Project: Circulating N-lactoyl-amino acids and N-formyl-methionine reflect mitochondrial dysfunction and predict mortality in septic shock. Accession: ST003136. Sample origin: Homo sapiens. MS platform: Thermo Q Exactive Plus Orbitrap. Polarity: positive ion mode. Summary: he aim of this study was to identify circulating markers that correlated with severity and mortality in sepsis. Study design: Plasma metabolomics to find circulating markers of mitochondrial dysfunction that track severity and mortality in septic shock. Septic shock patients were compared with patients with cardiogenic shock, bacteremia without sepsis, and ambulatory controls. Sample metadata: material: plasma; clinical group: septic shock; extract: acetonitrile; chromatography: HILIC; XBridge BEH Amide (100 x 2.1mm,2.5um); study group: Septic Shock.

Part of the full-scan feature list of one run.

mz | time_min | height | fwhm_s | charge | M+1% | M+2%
87.285 | 1.54 | 9.5e5 | 7 | - | - | -
758.569 | 1.56 | 2.8e8 | 8 | 1 | 46 | -
760.583 | 1.56 | 1.1e8 | 9 | 1 | 40 | 11
786.599 | 1.56 | 6.2e7 | 9 | 1 | 47 | 17
756.553 | 1.56 | 1.5e7 | 7 | 1 | 42 | -
84.507 | 1.56 | 5.1e6 | 5 | - | - | -
87.398 | 1.56 | 3.7e6 | 7 | - | - | -
184.073 | 1.56 | 3.6e6 | 12 | 1 | 4 | -
772.584 | 1.56 | 2.8e6 | 8 | 1 | 43 | -
730.537 | 1.56 | 2.6e6 | 7 | 1 | 47 | -
744.553 | 1.56 | 2.6e6 | 7 | 1 | 43 | -
84.619 | 1.56 | 2.4e6 | 7 | - | - | -
87.509 | 1.56 | 1.6e6 | 8 | - | - | -
768.553 | 1.56 | 1.3e6 | 9 | 1 | 54 | -
744.589 | 1.56 | 1.3e6 | 9 | 1 | 50 | -
81.393 | 1.56 | 1.1e6 | 7 | - | - | -
732.553 | 1.58 | 2.0e7 | 7 | 1 | 43 | 22
294.160 | 1.58 | 2.6e6 | 7 | 1 | 21 | -
746.568 | 1.58 | 2.0e6 | 7 | 1 | 44 | -
411.171 | 1.58 | 1.5e6 | 5 | - | - | -
706.537 | 1.58 | 1.3e6 | 7 | 1 | 47 | -
114.091 | 1.58 | 1.2e6 | 5 | - | - | -
746.604 | 1.58 | 1.1e6 | 9 | 1 | 48 | 11
774.598 | 1.58 | 1.1e6 | 9 | 1 | 43 | -
126.127 | 1.60 | 1.5e6 | 6 | - | - | -
403.360 | 1.62 | 1.1e7 | 5 | 1 | 26 | 4
703.574 | 1.62 | 1.1e7 | 6 | 1 | 40 | 11
701.558 | 1.62 | 9.2e6 | 6 | 1 | 44 | -
439.166 | 1.62 | 5.2e6 | 6 | 1 | 21 | 31
466.298 | 1.62 | 4.6e6 | 6 | 1 | 29 | -
675.543 | 1.62 | 3.8e6 | 6 | 1 | 41 | 8
114.091 | 1.62 | 3.1e6 | 6 | 1 | 7 | -
729.589 | 1.62 | 2.9e6 | 6 | 1 | 49 | -
581.292 | 1.62 | 2.7e6 | 6 | 1 | 40 | -
426.357 | 1.62 | 2.2e6 | 6 | - | - | -
400.342 | 1.62 | 1.7e6 | 5 | 1 | 25 | -
501.335 | 1.62 | 1.6e6 | 6 | 1 | 27 | -
207.149 | 1.62 | 1.3e6 | 5 | 1 | 10 | -
689.558 | 1.62 | 1.2e6 | 5 | 1 | 53 | -
424.341 | 1.62 | 9.7e5 | 6 | - | - | -
441.182 | 1.64 | 2.3e7 | 6 | 1 | 21 | 37
381.367 | 1.64 | 1.5e7 | 6 | 1 | 22 | 3
524.371 | 1.64 | 9.0e6 | 6 | 1 | 29 | 5
500.303 | 1.64 | 5.5e6 | 5 | 1 | 29 | 4
464.282 | 1.64 | 4.7e6 | 7 | 1 | 29 | -
517.330 | 1.64 | 4.3e6 | 6 | 1 | 31 | 3
482.293 | 1.64 | 2.8e6 | 5 | 1 | 24 | -
811.664 | 1.64 | 2.0e6 | 6 | 1 | 51 | -
544.339 | 1.66 | 3.2e6 | 6 | 1 | 32 | -
299.139 | 1.66 | 1.1e6 | 7 | 1 | 15 | -
583.254 | 1.66 | 1.1e6 | 7 | 1 | 30 | -
522.355 | 1.68 | 6.8e6 | 6 | 1 | 28 | -
496.340 | 1.70 | 4.1e7 | 5 | 1 | 26 | 5
535.197 | 1.70 | 3.6e7 | 6 | 1 | 27 | 3
518.170 | 1.70 | 2.0e7 | 6 | 1 | 28 | 3
520.339 | 1.70 | 9.3e6 | 6 | 1 | 30 | -
160.042 | 1.70 | 1.2e6 | 6 | - | - | -
143.081 | 1.72 | 6.7e6 | 7 | - | - | -
416.316 | 1.72 | 6.3e6 | 6 | 1 | 29 | 4
576.223 | 1.72 | 4.8e6 | 37 | 1 | 28 | -
494.324 | 1.72 | 1.5e6 | 6 | 1 | 28 | -
342.264 | 1.72 | 1.5e6 | 6 | 1 | 18 | -
268.109 | 1.74 | 1.9e6 | 14 | 1 | 12 | -
312.135 | 1.78 | 1.1e7 | 8 | 1 | 13 | 1
216.069 | 1.80 | 2.2e6 | 13 | 1 | 9 | 4
137.071 | 1.80 | 1.5e6 | 19 | 1 | 8 | -
597.287 | 1.80 | 1.1e6 | 10 | 1 | 32 | 9
403.361 | 1.82 | 2.5e6 | 7 | 1 | 25 | 3
500.303 | 1.84 | 3.2e6 | 7 | 1 | 31 | -
517.330 | 1.84 | 2.4e6 | 10 | 1 | 29 | 3
100.076 | 1.86 | 6.1e6 | 10 | 1 | 6 | -
381.367 | 1.86 | 4.4e6 | 8 | 1 | 21 | 3
407.221 | 1.86 | 2.2e6 | 12 | 1 | 20 | 3
245.070 | 1.90 | 9.0e6 | 13 | 1 | 9 | 5
181.072 | 1.92 | 1.6e6 | 11 | 1 | 8 | -
123.055 | 1.95 | 1.9e6 | 11 | 1 | 7 | -
344.227 | 1.95 | 1.3e6 | 17 | 1 | 17 | -
388.254 | 1.95 | 1.0e6 | 17 | 1 | 20 | 4
143.081 | 1.97 | 1.2e7 | 4 | - | - | -
175.086 | 1.97 | 1.8e6 | 13 | 1 | 10 | -
185.128 | 2.05 | 1.5e7 | 13 | 1 | 10 | -
143.081 | 2.05 | 1.3e7 | 10 | 1 | 7 | -
126.091 | 2.05 | 1.3e6 | 13 | 1 | 8 | -
301.060 | 2.09 | 1.1e7 | 22 | 1 | 10 | 4
540.152 | 2.19 | 1.8e6 | 26 | 1 | 27 | 4
411.171 | 2.21 | 1.3e6 | 18 | 1 | 18 | 36
524.371 | 2.25 | 1.8e6 | 29 | 1 | 30 | 7
153.066 | 2.27 | 1.4e7 | 15 | 1 | 8 | 1
522.355 | 2.27 | 1.7e6 | 29 | 1 | 29 | -
496.339 | 2.29 | 1.0e7 | 25 | 1 | 26 | -
520.339 | 2.29 | 2.3e6 | 24 | 1 | 30 | -
173.078 | 2.29 | 1.5e6 | 6 | 1 | 6 | -
169.097 | 2.29 | 1.4e6 | 21 | 1 | 9 | -
416.315 | 2.38 | 2.7e6 | 31 | 1 | 28 | -
316.248 | 2.38 | 2.0e6 | 30 | 1 | 18 | -
314.232 | 2.50 | 2.8e6 | 28 | 1 | 17 | 2
455.037 | 2.56 | 2.1e7 | 29 | 1 | 17 | 13
323.055 | 2.56 | 2.7e6 | 30 | - | - | -
121.072 | 2.60 | 1.2e6 | 10 | 1 | 2 | -
533.325 | 2.66 | 1.4e6 | 36 | 1 | 30 | -
310.201 | 2.74 | 4.2e6 | 24 | 1 | 19 | 2
291.236 | 2.84 | 1.4e7 | 23 | 1 | 16 | -
288.217 | 2.84 | 3.1e6 | 24 | 1 | 16 | -
477.019 | 2.84 | 1.8e6 | 27 | 1 | 17 | 14
450.321 | 2.94 | 6.7e6 | 40 | 1 | 29 | 5
432.310 | 2.94 | 6.4e6 | 39 | 1 | 30 | 5
414.300 | 2.94 | 4.4e6 | 40 | 1 | 28 | 4
137.071 | 2.96 | 1.2e6 | 28 | 1 | 7 | -
154.061 | 3.00 | 1.1e6 | 12 | 1 | 7 | -
472.303 | 3.02 | 2.9e6 | 15 | 1 | 29 | 4
151.061 | 3.02 | 1.9e6 | 12 | 1 | 6 | -
159.028 | 3.11 | 2.3e6 | 5 | 1 | 6 | -
172.133 | 3.11 | 2.2e6 | 12 | 1 | 9 | -
392.122 | 3.11 | 1.0e6 | 6 | 1 | 15 | -
137.046 | 3.15 | 2.2e7 | 6 | 1 | 5 | -
370.140 | 3.15 | 4.5e6 | 7 | 1 | 17 | 2
286.201 | 3.17 | 1.1e7 | 13 | 1 | 15 | 1
247.144 | 3.17 | 6.0e6 | 11 | 1 | 15 | -
250.104 | 3.17 | 4.5e6 | 6 | 1 | 9 | -
113.035 | 3.17 | 2.1e6 | 8 | - | - | -
332.243 | 3.17 | 9.9e5 | 14 | - | - | -
483.199 | 3.19 | 4.4e6 | 13 | 1 | 20 | 3
136.048 | 3.23 | 3.1e6 | 9 | - | - | -
114.073 | 3.25 | 2.0e6 | 8 | - | - | -
249.107 | 3.25 | 1.2e6 | 8 | 1 | 11 | -
172.119 | 3.25 | 1.1e6 | 12 | - | - | -
114.051 | 3.25 | 9.5e5 | 11 | - | - | -
114.106 | 3.26 | 1.5e6 | 9 | - | - | -
227.125 | 3.28 | 1.2e8 | 9 | 1 | 9 | -
339.141 | 3.28 | 3.5e6 | 11 | 1 | 17 | -
228.122 | 3.28 | 2.7e6 | 9 | - | - | -
114.066 | 3.30 | 1.0e9 | 12 | 1 | 0 | -
115.069 | 3.30 | 4.5e7 | 12 | 1 | 2 | -
115.063 | 3.30 | 1.1e7 | 12 | 1 | 5 | -
166.072 | 3.30 | 3.9e6 | 5 | - | - | -
226.082 | 3.30 | 2.2e6 | 12 | 1 | 11 | -
166.072 | 3.36 | 5.4e6 | 6 | 1 | 7 | -
260.185 | 3.44 | 4.3e6 | 10 | 1 | 14 | 2
247.092 | 3.44 | 2.2e6 | 9 | 1 | 12 | -
115.050 | 3.44 | 2.1e6 | 9 | 1 | 4 | -
100.112 | 3.44 | 1.2e6 | 6 | 1 | 6 | -
271.092 | 3.46 | 1.3e6 | 10 | 1 | 14 | -
181.053 | 3.55 | 5.0e6 | 9 | 1 | 7 | 4
370.141 | 3.57 | 9.4e6 | 15 | 1 | 18 | 2
150.112 | 3.57 | 1.1e6 | 7 | 1 | 6 | -
432.311 | 3.65 | 9.5e6 | 6 | 1 | 28 | 4
547.304 | 3.65 | 3.1e6 | 6 | 1 | 28 | -
338.050 | 3.65 | 2.7e6 | 21 | - | - | -
340.047 | 3.65 | 2.1e6 | 21 | - | - | -
336.053 | 3.65 | 1.4e6 | 21 | - | - | -
414.300 | 3.67 | 8.5e6 | 7 | 1 | 30 | 4
243.134 | 3.67 | 1.8e6 | 8 | 1 | 11 | -
280.154 | 3.69 | 1.9e6 | 8 | 1 | 15 | -
84.044 | 3.69 | 1.1e6 | 6 | - | - | -
265.118 | 3.71 | 3.7e7 | 6 | 1 | 14 | 1
601.219 | 3.71 | 6.4e6 | 6 | 1 | 26 | 35
130.050 | 3.71 | 4.8e6 | 6 | 1 | 5 | -
713.066 | 3.71 | 3.8e6 | 26 | 1 | 9 | 76
711.069 | 3.71 | 2.9e6 | 24 | 1 | 10 | -
304.212 | 3.71 | 2.1e6 | 8 | 1 | 16 | 2
717.060 | 3.71 | 1.7e6 | 24 | 1 | 6 | 38
709.072 | 3.71 | 1.5e6 | 26 | 1 | 8 | -
446.053 | 3.71 | 1.5e6 | 21 | - | - | -
444.056 | 3.71 | 1.5e6 | 18 | - | - | -
240.102 | 3.71 | 1.4e6 | 8 | 1 | 16 | -
448.050 | 3.71 | 1.1e6 | 17 | - | - | -
248.092 | 3.71 | 1.0e6 | 6 | 1 | 14 | -
313.085 | 3.73 | 1.1e6 | 6 | 1 | 14 | -
262.031 | 3.75 | 1.9e6 | 5 | 1 | 6 | 8
170.117 | 3.75 | 1.0e6 | 6 | 1 | 10 | -
169.061 | 3.77 | 1.6e6 | 8 | 1 | 8 | -
130.061 | 3.77 | 1.4e6 | 7 | 1 | 5 | 4
113.060 | 3.77 | 1.0e6 | 6 | - | - | -
255.226 | 3.79 | 3.9e7 | 7 | 1 | 12 | 1
466.316 | 3.79 | 2.3e7 | 6 | 1 | 29 | 5
430.295 | 3.79 | 1.1e7 | 6 | 1 | 28 | 3
448.305 | 3.79 | 9.8e6 | 6 | 1 | 28 | 4
114.066 | 3.79 | 6.7e6 | 12 | - | - | -
483.342 | 3.79 | 5.3e6 | 6 | 1 | 27 | 5
412.284 | 3.79 | 4.2e6 | 6 | 1 | 29 | -
121.028 | 3.79 | 9.8e5 | 5 | - | - | -
246.170 | 3.81 | 6.5e6 | 10 | 1 | 13 | 1
488.298 | 3.81 | 1.4e6 | 7 | 1 | 28 | 6
146.027 | 3.83 | 7.9e6 | 6 | 1 | 5 | 4
148.097 | 3.89 | 5.7e6 | 6 | 1 | 7 | -
137.046 | 3.89 | 1.2e6 | 10 | 1 | 5 | -
122.081 | 3.89 | 1.1e6 | 16 | - | - | -
431.181 | 3.89 | 1.0e6 | 6 | 1 | 24 | -
118.123 | 4.02 | 5.1e6 | 5 | 1 | 6 | -
249.061 | 4.06 | 1.3e6 | 7 | 1 | 12 | -
159.091 | 4.06 | 1.1e6 | 7 | 1 | 13 | -
205.097 | 4.08 | 3.2e7 | 6 | 1 | 12 | -
188.070 | 4.08 | 2.5e7 | 6 | 1 | 12 | 1
175.071 | 4.08 | 1.6e7 | 7 | 1 | 6 | 1
227.079 | 4.08 | 4.5e6 | 6 | 1 | 11 | -
118.065 | 4.08 | 4.0e6 | 4 | 1 | 14 | 20
243.053 | 4.08 | 2.9e6 | 6 | 1 | 10 | 9
120.076 | 4.08 | 1.4e6 | 6 | - | - | -
259.049 | 4.10 | 1.5e7 | 6 | 1 | 8 | 6
149.060 | 4.10 | 6.1e6 | 5 | 1 | 9 | -
